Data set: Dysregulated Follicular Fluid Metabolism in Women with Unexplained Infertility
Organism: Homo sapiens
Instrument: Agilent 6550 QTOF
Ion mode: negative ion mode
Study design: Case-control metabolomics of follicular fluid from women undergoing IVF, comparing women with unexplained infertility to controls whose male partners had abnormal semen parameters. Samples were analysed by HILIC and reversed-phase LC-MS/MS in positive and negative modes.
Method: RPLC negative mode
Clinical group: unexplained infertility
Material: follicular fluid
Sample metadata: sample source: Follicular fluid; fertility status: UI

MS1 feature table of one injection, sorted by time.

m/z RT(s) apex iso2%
228.844 1085 7.2e2 -
143.863 1085 5.5e2 -
204.986 1086 7.3e2 -
168.985 1086 5.9e2 -
150.944 1086 3.6e2 -
238.891 1086 3.2e2 -
301.821 1086 3.1e2 -
238.886 1088 4.6e2 -
206.820 1088 3.7e2 -
256.950 1089 6.7e2 -
252.989 1089 4.0e2 -
276.988 1089 3.9e2 -
235.926 1089 3.5e2 -
270.979 1089 3.4e2 -
204.821 1090 5.9e2 -
126.951 1090 2.7e2 -
170.879 1092 1.9e3 -
178.975 1092 6.9e2 -
194.881 1092 3.8e2 -
228.840 1093 9.7e2 -
279.852 1093 6.6e2 -
242.982 1093 5.0e2 -
284.993 1093 3.6e2 -
162.997 1094 7.8e2 -
148.946 1094 3.8e2 -
104.955 1094 3.5e2 -
181.894 1095 4.6e2 -
126.998 1095 4.0e2 -
258.759 1096 9.0e2 -
270.793 1096 6.0e2 -
168.830 1098 6.5e2 -
159.855 1098 6.5e2 -
143.883 1101 1.6e3 -
222.919 1101 1.0e3 -
132.865 1101 1.0e3 -
121.026 1101 3.5e2 -
266.788 1102 6.8e2 -
159.842 1102 5.7e2 -
310.909 1102 5.2e2 -
112.919 1102 3.5e2 -
235.930 1102 3.1e2 -
148.946 1105 7.5e2 -
133.883 1105 4.3e2 -
130.964 1105 4.2e2 -
248.919 1105 4.1e2 -
320.736 1105 4.0e2 -
145.881 1105 3.3e2 -
151.916 1105 3.3e2 -
279.226 1106 4.7e2 -
256.760 1107 7.8e2 -
118.991 1107 2.9e2 -
230.839 1108 5.8e2 -
229.870 1108 5.0e2 -
286.875 1108 4.4e2 -
256.948 1109 6.4e2 -
266.792 1109 6.1e2 -
168.985 1109 4.7e2 -
258.994 1109 4.1e2 -
288.868 1109 3.7e2 -
202.915 1111 5.8e2 -
135.893 1112 4.1e2 -
198.996 1112 3.5e2 -
210.838 1113 6.3e2 -
256.818 1114 8.1e2 -
266.796 1114 7.6e2 -
253.822 1114 6.2e2 -
241.003 1114 3.3e2 -
130.962 1114 3.3e2 -
264.777 1116 1.1e3 -
200.957 1116 5.8e2 -
214.851 1116 4.3e2 -
182.981 1116 3.5e2 -
262.778 1117 1.4e3 -
144.987 1117 5.3e2 -
194.985 1117 4.6e2 -
218.980 1117 4.5e2 -
208.851 1117 4.1e2 -
114.926 1117 3.5e2 -
172.878 1118 5.8e2 -
235.927 1118 5.4e2 -
157.952 1118 4.6e2 -
306.933 1118 4.4e2 -
196.978 1118 3.3e2 -
232.925 1119 1.2e3 -
260.780 1119 9.5e2 -
216.985 1119 4.8e2 -
298.897 1119 4.1e2 -
180.985 1120 1.2e3 -
256.818 1120 9.2e2 -
279.228 1120 5.1e2 -
253.820 1120 4.5e2 -
250.897 1122 6.9e2 -
159.856 1122 6.2e2 -
226.990 1122 4.3e2 -
158.889 1123 1.6e3 -
155.906 1123 5.9e2 -
206.858 1123 3.9e2 -
176.832 1124 6.4e2 -
242.984 1124 5.1e2 -
142.989 1124 5.0e2 -
170.827 1126 6.2e2 -
218.982 1126 5.9e2 -
172.876 1126 4.6e2 -
271.904 1126 4.3e2 -
265.845 1128 8.0e2 -
190.887 1128 6.5e2 -
130.922 1128 6.2e2 -
248.921 1128 5.4e2 -
356.913 1128 5.2e2 -
288.870 1128 4.4e2 -
150.944 1128 4.2e2 -
266.790 1129 7.8e2 -
112.903 1129 7.4e2 -
186.868 1129 7.2e2 -
127.867 1129 5.6e2 -
130.962 1129 4.7e2 -
185.869 1130 5.4e2 -
157.900 1130 3.8e2 -
181.835 1130 3.8e2 -
326.755 1130 3.6e2 -
154.988 1131 6.8e2 -
253.821 1131 5.4e2 -
209.829 1131 5.0e2 -
252.889 1131 4.3e2 -
278.935 1132 5.6e2 -
286.875 1132 5.4e2 -
270.857 1132 5.0e2 -
256.232 1132 3.0e2 -
210.944 1134 9.3e2 -
242.980 1134 5.7e2 -
315.827 1134 5.4e2 -
212.993 1134 4.9e2 -
258.991 1134 4.2e2 -
151.915 1134 3.8e2 -
180.853 1134 3.7e2 -
160.912 1135 1.0e3 -
217.845 1135 1.0e3 -
208.898 1135 6.3e2 -
236.911 1135 6.2e2 -
228.847 1135 5.7e2 -
194.984 1135 4.3e2 -
206.863 1135 4.2e2 -
186.995 1135 3.8e2 -
264.985 1135 3.1e2 -
264.778 1136 8.9e2 -
140.950 1136 6.9e2 -
148.946 1136 6.3e2 -
262.989 1136 3.7e2 -
144.988 1136 3.5e2 -
348.881 1137 6.6e2 -
142.990 1137 5.0e2 -
178.852 1137 3.2e2 -
264.774 1138 9.5e2 -
182.983 1138 4.3e2 -
152.854 1138 3.9e2 -
158.916 1139 8.6e2 -
252.895 1139 5.4e2 -
143.861 1139 5.1e2 -
220.980 1139 4.4e2 -
312.901 1140 5.5e2 -
266.797 1140 5.5e2 -
261.809 1140 4.6e2 -
306.933 1140 4.4e2 -
176.957 1140 4.4e2 -
170.984 1141 6.9e2 -
196.921 1141 4.8e2 -
154.988 1142 7.3e2 -
270.792 1142 6.3e2 -
356.913 1142 5.9e2 -
242.982 1142 5.6e2 -
126.899 1142 5.6e2 -
298.900 1142 4.7e2 -
214.922 1142 4.6e2 -
121.026 1142 4.4e2 -
135.896 1142 3.3e2 -
256.762 1143 9.8e2 -
254.764 1143 5.4e2 -
228.987 1143 4.9e2 -
196.979 1143 3.7e2 -
162.997 1144 6.3e2 -
155.904 1144 6.2e2 -
260.919 1144 4.8e2 -
208.899 1146 7.3e2 -
212.967 1146 3.7e2 -
302.987 1147 4.3e2 -
220.976 1147 4.1e2 -
331.914 1148 8.7e2 -
224.990 1148 4.2e2 -
157.903 1148 4.1e2 -
160.912 1149 9.9e2 -
279.228 1149 6.2e2 -
181.894 1149 5.4e2 -
264.985 1149 4.8e2 -
166.989 1149 4.4e2 -
114.931 1149 3.2e2 -
220.841 1150 1.2e3 -
222.839 1150 8.5e2 -
214.850 1150 5.7e2 -
176.994 1150 3.6e2 -
110.922 1150 2.9e2 -
178.974 1151 8.8e2 -
158.917 1151 8.3e2 -
253.822 1151 6.3e2 -
202.824 1151 5.4e2 -
186.995 1151 4.8e2 -
258.915 1152 8.9e2 -
236.925 1152 6.0e2 -
216.986 1152 4.8e2 -
286.874 1152 4.0e2 -
159.842 1153 8.8e2 -
268.904 1153 6.5e2 -
103.917 1153 5.5e2 -
200.957 1153 5.1e2 -
267.842 1153 3.6e2 -
127.000 1153 3.1e2 -
216.918 1154 1.0e3 -
232.924 1154 8.0e2 -
228.956 1154 7.0e2 -
136.861 1154 5.9e2 -
210.840 1154 4.6e2 -
130.921 1154 4.3e2 -
214.995 1154 3.9e2 -
258.997 1154 3.8e2 -
204.985 1155 9.5e2 -
170.829 1155 7.8e2 -
178.954 1155 7.2e2 -
173.838 1155 4.4e2 -
221.925 1155 2.9e2 -
154.950 1156 1.1e3 -
332.912 1156 9.5e2 -
281.243 1156 6.0e2 -
260.925 1156 5.5e2 -
288.872 1156 4.8e2 -
130.964 1156 4.5e2 -
238.891 1156 4.0e2 -
180.854 1158 8.0e2 -
242.979 1158 6.7e2 -
278.937 1158 6.3e2 -
146.983 1158 5.5e2 -
182.986 1158 3.9e2 -
284.994 1158 3.2e2 -
208.898 1159 8.8e2 -
268.979 1159 4.1e2 -
266.795 1160 9.4e2 -
356.914 1160 4.6e2 -
204.984 1161 6.4e2 -
155.905 1161 6.4e2 -
140.951 1161 4.6e2 -
210.994 1161 4.1e2 -
198.998 1161 3.6e2 -
176.955 1161 3.1e2 -
179.838 1162 8.0e2 -
182.854 1162 5.8e2 -
154.990 1162 4.9e2 -
228.985 1162 4.8e2 -
194.986 1162 4.4e2 -
235.928 1162 4.4e2 -
252.891 1162 4.0e2 -
160.912 1163 1.1e3 -
148.947 1163 5.4e2 -
317.826 1163 3.2e2 -
177.841 1164 6.5e2 -
210.942 1164 5.7e2 -
151.915 1164 3.2e2 -
210.945 1165 7.6e2 -
212.885 1165 6.3e2 -
121.026 1165 5.8e2 -
186.866 1165 5.7e2 -
254.934 1166 1.7e3 -
222.918 1166 7.6e2 -
256.818 1166 7.2e2 -
220.980 1166 5.9e2 -
310.909 1166 5.0e2 -
261.808 1166 4.7e2 -
320.736 1166 4.4e2 -
200.994 1166 4.2e2 -
258.997 1166 3.7e2 -
280.934 1167 1.3e3 -
126.900 1167 5.0e2 -
176.854 1167 3.9e2 -
176.833 1169 7.8e2 -
196.983 1169 4.6e2 -
234.797 1169 3.6e2 -
260.926 1170 4.9e2 -
196.939 1170 4.5e2 -
286.875 1170 4.2e2 -
202.913 1171 6.5e2 -
202.797 1172 5.1e2 -
312.904 1172 4.4e2 -
296.944 1172 4.3e2 -
334.994 1172 4.1e2 -
229.870 1172 4.0e2 -
179.855 1172 4.0e2 -
256.815 1175 6.0e2 -
218.984 1175 6.0e2 -
170.881 1175 6.0e2 -
315.828 1175 4.7e2 -
264.777 1176 1.1e3 -
180.984 1176 1.1e3 -
178.975 1176 7.2e2 -
270.792 1177 6.4e2 -
317.824 1177 3.5e2 -
258.916 1178 1.0e3 -
212.890 1178 8.4e2 -
262.986 1178 4.5e2 -
270.977 1178 4.2e2 -
222.997 1178 4.2e2 -
260.782 1179 9.5e2 -
142.988 1179 5.3e2 -
176.913 1180 9.8e2 -
214.920 1180 5.6e2 -
306.933 1180 5.0e2 -
356.913 1180 4.7e2 -
264.985 1180 3.7e2 -
202.825 1182 5.8e2 -
280.983 1182 3.6e2 -
271.905 1182 3.0e2 -
206.986 1182 3.0e2 -
185.872 1183 6.5e2 -
202.801 1183 4.8e2 -
191.812 1184 3.9e2 -
210.942 1185 7.7e2 -
157.904 1185 4.4e2 -
181.835 1185 3.9e2 -
196.921 1186 4.0e2 -
210.838 1186 3.9e2 -
178.855 1187 6.7e2 -
209.829 1187 6.0e2 -
284.991 1187 5.3e2 -
296.948 1187 4.6e2 -
236.990 1187 4.2e2 -
248.920 1187 3.7e2 -
130.964 1187 2.9e2 -
222.920 1188 5.8e2 -
177.839 1188 5.3e2 -
181.893 1188 4.4e2 -
236.925 1188 4.3e2 -
121.027 1188 4.1e2 -
157.953 1188 3.0e2 -
150.944 1188 2.9e2 -
215.864 1188 2.9e2 -
127.000 1188 2.8e2 -
229.870 1189 5.4e2 -
254.982 1189 5.1e2 -
176.993 1189 3.0e2 -
280.978 1190 4.0e2 -
279.227 1190 3.6e2 -
232.923 1191 9.1e2 -
258.989 1191 3.5e2 -
143.881 1192 1.0e3 -
152.879 1192 9.5e2 -
258.815 1192 7.5e2 -
258.759 1192 5.4e2 -
190.889 1192 4.8e2 -
236.795 1192 3.9e2 -
322.735 1192 3.9e2 -
168.986 1194 5.0e2 -
282.975 1194 4.6e2 -
142.990 1194 3.8e2 -
121.026 1195 5.2e2 -
128.994 1195 4.6e2 -
252.894 1195 4.6e2 -
263.846 1195 4.3e2 -
200.952 1195 4.1e2 -
103.917 1196 4.7e2 -
274.990 1196 4.0e2 -
326.982 1196 3.8e2 -
144.989 1197 3.6e2 -
208.843 1198 5.1e2 -
140.953 1198 4.3e2 -
154.943 1199 1.3e3 -
256.949 1199 6.1e2 -
220.979 1199 6.0e2 -
228.843 1199 3.9e2 -
258.913 1200 9.6e2 -
202.914 1200 6.2e2 -
310.905 1200 3.3e2 -
210.927 1201 5.2e2 -
178.954 1201 4.9e2 -
258.760 1202 4.4e2 -
191.813 1202 4.1e2 -
196.984 1202 4.0e2 -
228.957 1203 5.2e2 -
300.987 1203 4.8e2 -
112.902 1204 6.2e2 -
278.934 1204 4.6e2 -
155.907 1204 4.3e2 -
263.847 1204 4.1e2 -
268.906 1206 5.1e2 -
192.881 1206 4.9e2 -
226.990 1206 4.1e2 -
154.949 1207 1.3e3 -
230.982 1207 9.0e2 -
202.956 1207 7.5e2 -
126.900 1207 4.3e2 -
266.984 1207 4.1e2 -
130.922 1207 3.8e2 -
181.894 1207 3.2e2 -
260.781 1208 7.3e2 -
250.898 1208 5.9e2 -
